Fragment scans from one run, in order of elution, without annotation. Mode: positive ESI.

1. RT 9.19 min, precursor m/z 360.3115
{155.1076, 12}; {172.1342, 46}; {190.1450, 9}; {232.1175, 8}; {234.0887, 84}; {281.1036, 9}; {285.1140, 6}; {309.0987, 8}; {309.1350, 8}; {311.1144, 6}; {317.2323, 100}; {323.1509, 6}; {324.2551, 11}; {325.1302, 8}; {331.1304, 6}; {342.2659, 25}; {345.1353, 7}; {358.2397, 10}

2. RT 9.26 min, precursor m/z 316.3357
{158.1147, 81}; {202.1451, 70}; {216.1606, 69}; {265.1089, 80}; {281.2128, 100}; {298.2394, 85}

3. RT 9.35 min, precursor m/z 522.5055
{174.1162, 50}; {182.1048, 100}; {183.1080, 15}; {261.1736, 21}; {451.1629, 13}; {473.1469, 13}; {475.1627, 21}; {475.1986, 13}; {489.1422, 13}; {489.1787, 30}; {489.2151, 14}; {491.1582, 13}; {493.1737, 15}; {503.1946, 17}; {505.1735, 19}; {505.2101, 20}; {507.1525, 19}; {507.1889, 30}

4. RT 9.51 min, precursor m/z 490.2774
{395.1726, 29}; {397.1881, 31}; {407.1726, 53}; {413.1833, 37}; {421.1517, 31}; {421.1884, 58}; {423.1676, 100}; {425.1465, 33}; {425.1832, 37}; {426.1786, 39}; {437.1834, 33}; {439.1625, 36}; {441.1780, 30}; {453.1783, 42}; {455.1575, 41}; {455.1939, 30}; {471.1887, 36}; {488.2156, 30}

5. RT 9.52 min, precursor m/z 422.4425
{343.1198, 43}; {345.1353, 51}; {347.1145, 43}; {361.1303, 47}; {373.1303, 52}; {375.1096, 46}; {375.1460, 82}; {389.1254, 51}; {389.1617, 73}; {391.1410, 62}; {392.1362, 92}; {393.1203, 43}; {393.1568, 48}; {403.1774, 49}; {405.1567, 96}; {405.1932, 45}; {407.1360, 70}; {407.1725, 100}

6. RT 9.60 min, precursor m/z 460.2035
{395.1362, 36}; {406.2976, 71}; {409.1519, 60}; {411.1311, 38}; {411.1675, 49}; {414.1784, 35}; {423.1675, 57}; {425.1468, 55}; {425.1833, 85}; {427.1622, 48}; {435.1678, 39}; {437.1471, 39}; {437.1834, 41}; {440.1943, 46}; {441.1783, 100}; {443.1576, 48}; {443.1941, 60}; {449.1835, 42}

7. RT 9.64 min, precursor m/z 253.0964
{161.0719, 72}; {176.9695, 13}; {177.0921, 13}; {189.0670, 26}; {193.0871, 14}; {221.0934, 100}; {222.0966, 15}

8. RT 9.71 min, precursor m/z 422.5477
{343.1197, 45}; {345.1353, 41}; {347.1511, 48}; {361.1302, 45}; {361.1666, 46}; {373.1302, 56}; {375.1460, 75}; {389.1253, 45}; {389.1617, 76}; {391.1411, 64}; {392.1362, 43}; {393.1203, 53}; {393.1566, 56}; {403.1774, 40}; {405.1566, 84}; {405.1930, 48}; {407.1360, 64}; {407.1723, 100}

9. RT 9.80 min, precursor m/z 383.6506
{175.1339, 70}; {233.1761, 27}; {305.1400, 18}; {307.1194, 19}; {333.0988, 17}; {333.1352, 26}; {335.1144, 26}; {335.1508, 17}; {337.1302, 22}; {349.1302, 23}; {349.1667, 17}; {351.1459, 34}; {365.1615, 29}; {367.1409, 29}; {367.1773, 20}; {367.2711, 100}; {368.2745, 26}; {369.1565, 20}

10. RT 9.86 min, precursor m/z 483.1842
{407.1724, 50}; {411.1676, 56}; {417.1568, 41}; {421.1520, 41}; {431.1727, 44}; {433.1518, 54}; {435.1310, 48}; {435.1675, 60}; {437.1469, 55}; {447.1675, 45}; {449.1468, 62}; {449.1832, 100}; {451.1624, 79}; {451.1989, 62}; {465.1783, 82}; {467.1575, 66}; {467.1939, 82}; {481.1730, 44}

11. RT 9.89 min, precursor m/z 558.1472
{186.1285, 49}; {313.2756, 100}; {493.1733, 44}; {507.1529, 37}; {507.1887, 51}; {509.1682, 45}; {521.1683, 34}; {521.2048, 51}; {523.1840, 56}; {523.2204, 40}; {525.1632, 43}; {525.1995, 59}; {539.1793, 39}; {539.2157, 47}; {541.1946, 53}; {541.2310, 37}; {543.2103, 40}; {556.2422, 39}

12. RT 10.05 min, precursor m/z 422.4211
{324.2438, 42}; {345.1353, 44}; {347.1511, 49}; {361.1302, 53}; {361.1666, 46}; {371.1512, 51}; {373.1304, 58}; {375.1460, 84}; {389.1252, 43}; {389.1617, 76}; {391.1410, 61}; {393.1203, 42}; {393.1567, 65}; {403.1775, 54}; {405.1566, 75}; {405.1931, 58}; {407.1360, 49}; {407.1724, 100}

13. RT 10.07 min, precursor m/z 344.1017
{155.1076, 34}; {172.1304, 100}; {176.9695, 32}; {187.1340, 85}; {205.0872, 29}; {247.0980, 29}; {251.0927, 30}; {265.1085, 36}; {279.0879, 31}; {279.1243, 53}; {293.1035, 39}; {293.1400, 30}; {295.1195, 51}; {309.1352, 36}; {310.1305, 53}; {311.1142, 44}; {325.1300, 41}; {327.1460, 35}

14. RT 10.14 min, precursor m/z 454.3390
{389.1254, 8}; {389.1617, 8}; {403.1410, 11}; {405.1567, 13}; {407.1360, 12}; {407.1724, 12}; {419.1725, 12}; {421.1516, 19}; {421.1881, 15}; {422.2480, 100}; {423.1310, 8}; {423.2515, 28}; {424.2452, 32}; {435.1675, 16}; {437.1468, 9}; {437.1832, 19}; {439.1624, 17}; {439.1988, 12}

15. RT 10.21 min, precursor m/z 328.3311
{158.1185, 100}; {159.1219, 9}; {164.1254, 17}; {176.1292, 32}; {235.0979, 4}; {249.1136, 4}; {267.1244, 4}; {277.1087, 5}; {279.1245, 4}; {281.1038, 3}; {281.1402, 3}; {293.1403, 3}; {295.1195, 6}; {309.1352, 3}; {310.2395, 9}; {311.2236, 47}; {312.2269, 10}

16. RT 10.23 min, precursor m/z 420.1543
{158.1185, 9}; {164.1252, 10}; {328.2502, 100}; {329.2536, 13}; {371.1358, 3}; {371.1509, 4}; {373.1302, 4}; {373.1667, 4}; {387.1461, 4}; {389.1255, 3}; {389.1617, 3}; {391.1408, 4}; {401.1617, 3}; {403.1411, 3}; {403.1773, 6}; {405.1568, 5}; {405.1931, 4}

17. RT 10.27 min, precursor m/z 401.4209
{307.1194, 48}; {323.1143, 48}; {333.1352, 50}; {335.1143, 57}; {337.1301, 57}; {339.1458, 54}; {349.1301, 48}; {351.1459, 75}; {353.1250, 81}; {353.1615, 51}; {355.1409, 49}; {365.1616, 94}; {367.1407, 100}; {367.1772, 60}; {369.1566, 58}; {383.1359, 54}; {383.1722, 83}; {385.1515, 68}

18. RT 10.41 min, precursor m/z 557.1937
{313.2756, 100}; {314.2788, 20}; {331.2863, 27}; {441.1781, 14}; {491.1942, 13}; {493.1732, 14}; {505.1735, 11}; {507.1887, 18}; {509.1684, 17}; {521.2047, 18}; {523.1843, 23}; {523.2206, 19}; {525.1639, 12}; {525.2001, 17}; {539.1797, 14}; {539.2153, 22}; {541.1949, 19}; {541.2312, 14}

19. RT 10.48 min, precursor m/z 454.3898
{375.1462, 39}; {389.1618, 35}; {393.1568, 32}; {403.1411, 46}; {403.1776, 37}; {405.1568, 71}; {407.1361, 55}; {407.1725, 66}; {419.1725, 48}; {421.1518, 85}; {421.1882, 72}; {423.1674, 42}; {425.1468, 32}; {435.1676, 61}; {437.1469, 34}; {437.1833, 100}; {439.1625, 67}; {439.1988, 58}

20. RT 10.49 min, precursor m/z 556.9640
{313.2756, 100}; {314.2789, 18}; {331.2862, 25}; {454.2979, 24}; {455.3014, 12}; {505.1735, 11}; {505.2095, 10}; {507.1889, 16}; {509.1686, 15}; {509.2044, 12}; {521.2048, 15}; {523.1841, 19}; {523.2203, 18}; {525.1999, 11}; {539.2155, 18}; {539.2914, 10}; {541.1948, 18}; {541.2310, 12}

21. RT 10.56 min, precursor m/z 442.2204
{175.1339, 42}; {233.1761, 31}; {363.1460, 18}; {377.1254, 16}; {391.1411, 23}; {391.1775, 16}; {393.1568, 29}; {395.1360, 23}; {395.1725, 20}; {407.1725, 23}; {409.1518, 38}; {409.1882, 26}; {423.1675, 22}; {425.1831, 30}; {425.3134, 100}; {426.3167, 22}; {427.1624, 23}; {427.1989, 17}

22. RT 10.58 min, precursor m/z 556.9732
{313.2756, 100}; {314.2790, 17}; {331.2862, 26}; {489.1780, 8}; {491.1939, 9}; {505.2096, 9}; {507.1888, 14}; {509.1685, 14}; {509.2044, 11}; {521.2045, 13}; {521.2411, 10}; {523.1841, 16}; {523.2208, 17}; {525.1997, 13}; {539.1796, 12}; {539.2155, 16}; {541.1947, 18}; {541.2311, 13}

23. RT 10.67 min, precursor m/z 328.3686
{150.8222, 5}; {172.1342, 11}; {186.1500, 67}; {187.1533, 6}; {235.0979, 3}; {237.1135, 3}; {249.1135, 3}; {288.2915, 100}; {289.2885, 4}

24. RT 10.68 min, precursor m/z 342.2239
{155.1076, 11}; {186.1500, 100}; {193.1235, 16}; {225.1499, 11}; {228.1607, 10}; {228.1971, 11}; {249.1136, 11}; {263.1293, 13}; {265.1086, 12}; {267.1243, 12}; {277.1450, 12}; {281.1036, 11}; {281.1400, 11}; {291.1245, 15}; {297.2441, 15}; {307.2286, 20}; {309.1351, 16}; {323.1507, 11}

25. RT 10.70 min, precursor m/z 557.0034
{313.2756, 100}; {314.2788, 18}; {317.1515, 22}; {331.2862, 26}; {491.1937, 10}; {505.2096, 11}; {507.1888, 16}; {509.1682, 13}; {509.2044, 13}; {521.2047, 15}; {521.2410, 9}; {523.1842, 17}; {523.2203, 21}; {525.1997, 9}; {539.1796, 10}; {539.2151, 16}; {541.1946, 13}; {541.2310, 13}

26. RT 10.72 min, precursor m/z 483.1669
{417.1567, 46}; {419.1725, 36}; {421.1517, 36}; {431.1725, 43}; {433.1518, 57}; {433.1881, 47}; {435.1673, 84}; {437.1830, 38}; {447.1674, 38}; {447.2038, 38}; {449.1469, 41}; {449.1831, 100}; {451.1623, 75}; {451.1989, 58}; {465.1783, 64}; {465.2144, 52}; {467.1938, 82}; {469.2095, 41}

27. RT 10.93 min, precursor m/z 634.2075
{459.2914, 14}; {460.2950, 3}; {491.3177, 13}; {492.3212, 3}; {497.1611, 100}; {602.3503, 6}

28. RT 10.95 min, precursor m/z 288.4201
{150.8221, 6}; {179.1077, 7}; {195.1026, 6}; {207.1029, 7}; {209.1185, 5}; {213.1133, 5}; {223.0978, 8}; {225.1135, 5}; {229.0873, 5}; {237.1135, 5}; {239.1291, 5}; {241.1084, 10}; {268.2650, 100}; {269.2685, 27}; {270.2808, 6}; {286.2548, 6}; {286.2757, 28}

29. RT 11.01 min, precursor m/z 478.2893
{302.3073, 64}; {427.1625, 62}; {429.1570, 52}; {429.1933, 46}; {431.1727, 81}; {437.1835, 49}; {441.1782, 56}; {445.1520, 52}; {445.1882, 83}; {447.1676, 68}; {449.1833, 77}; {459.2039, 52}; {460.3295, 63}; {461.1835, 77}; {461.2197, 64}; {463.1627, 53}; {463.1991, 100}; {463.2356, 48}

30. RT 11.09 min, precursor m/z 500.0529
{175.1339, 26}; {233.1761, 25}; {291.2184, 15}; {435.1675, 13}; {449.1832, 21}; {451.1624, 20}; {451.1990, 18}; {453.1782, 21}; {463.1991, 15}; {465.1783, 15}; {465.2147, 16}; {467.1939, 24}; {481.2097, 20}; {483.1891, 23}; {483.2253, 17}; {483.3555, 100}; {484.3589, 28}; {485.2047, 19}

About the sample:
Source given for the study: environmental samples
Sample: extract: PPL solid-phase extraction; method: laboratory 23; material: algae extract 45% in marine DOM
Dataset: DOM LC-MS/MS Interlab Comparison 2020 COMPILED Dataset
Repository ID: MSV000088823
